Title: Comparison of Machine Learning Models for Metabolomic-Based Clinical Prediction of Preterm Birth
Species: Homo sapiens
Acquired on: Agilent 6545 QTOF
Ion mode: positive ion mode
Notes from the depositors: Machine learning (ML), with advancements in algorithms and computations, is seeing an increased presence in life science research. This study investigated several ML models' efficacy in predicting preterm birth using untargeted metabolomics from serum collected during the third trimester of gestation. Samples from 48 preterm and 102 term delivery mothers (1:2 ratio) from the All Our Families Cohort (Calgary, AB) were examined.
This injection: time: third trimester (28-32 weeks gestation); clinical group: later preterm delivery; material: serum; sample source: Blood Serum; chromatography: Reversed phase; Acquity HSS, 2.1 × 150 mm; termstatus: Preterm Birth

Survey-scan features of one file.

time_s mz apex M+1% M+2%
379 105.033 2.0e3 - -
379 639.391 6.0e3 27 -
379 267.120 3.8e3 12 -
379 241.104 1.2e3 - -
379 215.127 1.2e3 - -
379 227.126 9.6e2 - -
380 242.175 4.0e3 16 -
380 223.094 2.9e3 11 -
380 285.166 1.6e3 - -
380 565.317 1.6e3 - -
380 303.083 2.5e3 17 -
380 339.176 2.0e3 20 -
380 155.106 1.3e3 - -
380 247.093 1.3e3 - -
381 261.109 5.1e3 13 -
381 217.081 1.7e3 - -
381 247.129 1.6e3 18 -
381 126.549 1.2e3 - -
381 149.059 1.1e3 - -
381 353.203 2.6e3 - -
381 499.249 1.8e3 24 -
381 127.112 1.5e3 - -
381 195.099 1.0e3 - -
381 341.156 9.9e2 - -
381 363.215 3.1e3 23 -
382 683.417 3.0e3 27 10
383 231.097 1.4e3 - -
383 353.704 9.0e2 - -
383 222.146 3.6e3 17 -
383 252.156 6.4e3 14 -
383 212.163 1.6e3 - -
383 230.174 1.2e3 - -
384 299.145 2.2e3 18 -
384 279.156 1.8e3 22 -
384 169.122 1.0e3 - -
384 235.094 2.6e3 17 -
384 403.229 1.0e3 - -
385 375.216 2.9e3 41 -
385 609.343 1.4e3 31 -
385 727.443 1.3e3 - -
